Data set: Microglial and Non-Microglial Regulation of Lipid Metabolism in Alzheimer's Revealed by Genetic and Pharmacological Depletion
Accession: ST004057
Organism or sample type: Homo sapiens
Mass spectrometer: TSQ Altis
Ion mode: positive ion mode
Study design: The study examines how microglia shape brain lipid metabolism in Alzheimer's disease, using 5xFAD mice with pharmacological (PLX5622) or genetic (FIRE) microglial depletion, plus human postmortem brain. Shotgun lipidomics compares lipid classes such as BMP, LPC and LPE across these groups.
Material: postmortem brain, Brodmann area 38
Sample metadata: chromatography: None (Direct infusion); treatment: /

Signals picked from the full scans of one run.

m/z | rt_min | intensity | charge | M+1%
581.4 | 0.36 | 1.5e6 | 1 | 57
585.1 | 0.36 | 1.2e6 | - | -
209.1 | 0.36 | 1.1e6 | 1 | 16
265.1 | 0.36 | 1.1e6 | - | -
579.5 | 0.36 | 9.6e5 | - | -
584.1 | 0.36 | 8.8e5 | - | -
307.1 | 0.36 | 7.0e5 | 1 | 2
578.0 | 0.36 | 6.8e5 | - | -
587.5 | 0.36 | 6.5e5 | - | -
434.3 | 0.36 | 6.2e5 | - | -
583.2 | 0.36 | 5.7e5 | - | -
576.4 | 0.36 | 5.5e5 | - | -
403.2 | 0.36 | 4.8e5 | 1 | 35
588.5 | 0.36 | 4.7e5 | 1 | 55
577.3 | 0.36 | 4.7e5 | - | -
490.3 | 0.36 | 3.4e5 | - | -
491.3 | 0.36 | 2.3e5 | - | -
341.1 | 0.36 | 1.9e5 | - | -
516.2 | 0.36 | 1.9e5 | 1 | 41
515.5 | 0.36 | 1.6e5 | - | -
349.1 | 0.37 | 3.9e6 | 1 | 34
351.1 | 0.37 | 2.0e6 | - | -
353.1 | 0.37 | 1.0e6 | 1 | 18
223.1 | 0.37 | 9.9e5 | 1 | 20
355.1 | 0.37 | 7.8e5 | - | -
357.0 | 0.37 | 7.1e5 | 1 | 22
537.3 | 0.37 | 5.6e5 | 1 | 27
424.2 | 0.37 | 5.2e5 | - | -
435.2 | 0.37 | 4.7e5 | 1 | 23
360.2 | 0.37 | 4.6e5 | - | -
359.2 | 0.37 | 3.9e5 | - | -
324.1 | 0.37 | 3.8e5 | - | -
323.1 | 0.37 | 3.4e5 | - | -
425.1 | 0.37 | 3.4e5 | 1 | 15
348.3 | 0.37 | 3.1e5 | - | -
322.1 | 0.37 | 2.9e5 | - | -
252.1 | 0.37 | 2.8e5 | - | -
475.2 | 0.37 | 2.3e5 | 1 | 28
361.1 | 0.37 | 2.2e5 | - | -
512.4 | 0.37 | 1.4e5 | - | -
513.3 | 0.37 | 1.2e5 | - | -
365.1 | 0.39 | 8.2e6 | - | -
407.4 | 0.39 | 6.5e5 | - | -
364.2 | 0.39 | 5.9e5 | - | -
257.1 | 0.39 | 5.6e5 | - | -
456.2 | 0.39 | 5.3e5 | 1 | 48
565.3 | 0.39 | 4.7e5 | - | -
230.1 | 0.39 | 4.3e5 | - | -
408.2 | 0.39 | 4.3e5 | - | -
258.0 | 0.39 | 3.5e5 | - | -
524.2 | 0.39 | 3.3e5 | - | -
566.3 | 0.39 | 3.1e5 | - | -
369.3 | 0.39 | 3.0e5 | - | -
493.2 | 0.39 | 2.7e5 | - | -
522.3 | 0.39 | 2.3e5 | - | -
563.4 | 0.39 | 1.8e5 | - | -
455.6 | 0.39 | 1.6e5 | - | -
333.3 | 0.39 | 1.5e5 | - | -
268.0 | 0.40 | 1.9e6 | - | -
213.1 | 0.40 | 1.7e6 | - | -
214.1 | 0.40 | 7.2e5 | - | -
215.1 | 0.40 | 4.2e5 | - | -
499.3 | 0.40 | 4.1e5 | 1 | 51
402.4 | 0.40 | 3.9e5 | 1 | 9
325.0 | 0.40 | 3.5e5 | - | -
595.6 | 0.40 | 3.2e5 | - | -
544.3 | 0.40 | 3.0e5 | - | -
521.3 | 0.40 | 1.5e5 | - | -
472.1 | 0.40 | 1.4e5 | 1 | 50
345.1 | 0.40 | 1.1e5 | - | -
597.4 | 0.40 | 9.8e4 | - | -
281.2 | 0.41 | 1.7e6 | 1 | 27
305.1 | 0.41 | 1.6e6 | 1 | 7
552.3 | 0.41 | 8.4e5 | 1 | 54
394.1 | 0.41 | 5.4e5 | 1 | 37
207.1 | 0.41 | 5.2e5 | 1 | 7
448.2 | 0.41 | 4.7e5 | - | -
529.2 | 0.41 | 4.1e5 | 1 | 21
590.4 | 0.41 | 2.5e5 | - | -
492.3 | 0.41 | 2.1e5 | - | -
376.2 | 0.41 | 1.5e5 | - | -
375.3 | 0.41 | 1.3e5 | - | -
269.1 | 0.43 | 1.3e6 | - | -
351.3 | 0.43 | 9.4e5 | - | -
511.3 | 0.43 | 5.9e5 | 1 | 32
270.1 | 0.43 | 4.6e5 | - | -
387.2 | 0.43 | 4.4e5 | - | -
352.1 | 0.43 | 3.7e5 | - | -
271.1 | 0.43 | 3.3e5 | - | -
483.2 | 0.43 | 2.9e5 | 1 | 19
445.2 | 0.43 | 2.7e5 | - | -
388.1 | 0.43 | 2.5e5 | - | -
297.2 | 0.43 | 2.5e5 | 1 | 20
462.2 | 0.43 | 2.4e5 | 1 | 35
353.1 | 0.43 | 2.0e5 | - | -
248.0 | 0.43 | 2.0e5 | - | -
545.3 | 0.43 | 2.0e5 | - | -
546.4 | 0.43 | 1.6e5 | 1 | 21
247.1 | 0.43 | 1.4e5 | - | -
335.1 | 0.44 | 1.7e6 | 1 | 6
251.1 | 0.44 | 1.2e6 | 1 | 18
255.0 | 0.44 | 8.7e5 | 1 | 9
206.0 | 0.44 | 7.9e5 | - | -
450.2 | 0.44 | 5.7e5 | 1 | 19
334.1 | 0.44 | 5.4e5 | - | -
393.3 | 0.44 | 4.8e5 | - | -
254.1 | 0.44 | 4.3e5 | - | -
449.3 | 0.44 | 3.2e5 | 1 | 11
523.1 | 0.44 | 2.9e5 | - | -
383.4 | 0.44 | 2.4e5 | - | -
524.3 | 0.44 | 2.3e5 | - | -
300.1 | 0.44 | 2.0e5 | - | -
525.3 | 0.44 | 1.7e5 | - | -
392.4 | 0.44 | 1.5e5 | - | -
385.1 | 0.44 | 1.0e5 | - | -
467.3 | 0.45 | 8.8e5 | - | -
469.2 | 0.45 | 8.0e5 | 1 | 38
380.2 | 0.45 | 7.6e5 | - | -
471.3 | 0.45 | 7.1e5 | - | -
285.0 | 0.45 | 7.1e5 | 1 | 16
273.0 | 0.45 | 6.7e5 | 1 | 13
379.3 | 0.45 | 6.1e5 | - | -
472.2 | 0.45 | 5.4e5 | - | -
468.2 | 0.45 | 4.6e5 | - | -
381.1 | 0.45 | 4.2e5 | 1 | 7
201.0 | 0.45 | 3.7e5 | - | -
272.2 | 0.45 | 3.4e5 | - | -
588.3 | 0.45 | 3.3e5 | - | -
564.5 | 0.45 | 3.0e5 | - | -
532.2 | 0.45 | 2.7e5 | - | -
202.2 | 0.45 | 2.6e5 | - | -
474.3 | 0.45 | 2.5e5 | - | -
477.2 | 0.45 | 2.4e5 | - | -
476.2 | 0.45 | 2.0e5 | - | -
354.1 | 0.45 | 1.5e5 | - | -
386.3 | 0.45 | 1.5e5 | - | -
478.3 | 0.45 | 1.3e5 | - | -
355.2 | 0.45 | 1.3e5 | - | -
482.3 | 0.45 | 1.2e5 | - | -
222.0 | 0.45 | 1.2e5 | - | -
419.2 | 0.45 | 1.0e5 | 1 | 31
295.0 | 0.47 | 1.6e6 | 1 | 13
294.2 | 0.47 | 8.2e5 | - | -
220.0 | 0.47 | 4.1e5 | - | -
461.2 | 0.47 | 2.9e5 | - | -
599.0 | 0.47 | 2.7e5 | - | -
343.3 | 0.47 | 2.4e5 | - | -
574.3 | 0.47 | 2.3e5 | 1 | 51
529.2 | 0.47 | 1.8e5 | - | -
344.1 | 0.47 | 1.8e5 | - | -
377.2 | 0.47 | 1.7e5 | - | -
410.2 | 0.47 | 1.5e5 | - | -
491.3 | 0.47 | 1.4e5 | - | -
411.2 | 0.47 | 1.3e5 | - | -
514.4 | 0.47 | 1.1e5 | - | -
327.1 | 0.48 | 1.6e6 | 1 | 6
493.2 | 0.48 | 8.3e5 | - | -
275.1 | 0.48 | 7.1e5 | 1 | 9
507.3 | 0.48 | 6.4e5 | 1 | 39
578.3 | 0.48 | 6.3e5 | - | -
326.2 | 0.48 | 5.1e5 | - | -
501.3 | 0.48 | 4.9e5 | - | -
494.2 | 0.48 | 4.8e5 | - | -
579.1 | 0.48 | 4.6e5 | - | -
502.3 | 0.48 | 4.5e5 | - | -
243.1 | 0.48 | 4.0e5 | - | -
458.2 | 0.48 | 3.7e5 | 1 | 33
232.0 | 0.48 | 3.6e5 | - | -
503.3 | 0.48 | 3.5e5 | - | -
496.3 | 0.48 | 3.3e5 | - | -
504.3 | 0.48 | 3.2e5 | - | -
291.1 | 0.48 | 3.2e5 | 1 | 11
497.4 | 0.48 | 3.2e5 | - | -
390.2 | 0.48 | 3.0e5 | - | -
399.3 | 0.48 | 3.0e5 | 1 | 44
495.3 | 0.48 | 2.9e5 | - | -
505.4 | 0.48 | 2.8e5 | - | -
500.3 | 0.48 | 2.6e5 | - | -
506.3 | 0.48 | 2.0e5 | - | -
498.4 | 0.48 | 1.8e5 | - | -
244.0 | 0.48 | 1.2e5 | - | -
290.2 | 0.48 | 1.2e5 | - | -
347.1 | 0.48 | 1.2e5 | - | -
510.1 | 0.48 | 1.0e5 | - | -
393.2 | 0.49 | 9.0e5 | - | -
392.2 | 0.49 | 7.9e5 | - | -
227.0 | 0.49 | 4.6e5 | - | -
520.2 | 0.49 | 3.7e5 | - | -
423.2 | 0.49 | 3.0e5 | - | -
430.2 | 0.49 | 2.9e5 | 1 | 24
303.2 | 0.49 | 2.4e5 | - | -
391.3 | 0.49 | 2.4e5 | - | -
541.1 | 0.49 | 2.4e5 | - | -
540.4 | 0.49 | 2.2e5 | - | -
264.1 | 0.51 | 1.4e6 | - | -
435.2 | 0.51 | 9.1e5 | - | -
315.1 | 0.51 | 8.6e5 | 1 | 26
323.2 | 0.51 | 8.5e5 | - | -
265.0 | 0.51 | 6.9e5 | 1 | 12
247.1 | 0.51 | 6.4e5 | - | -
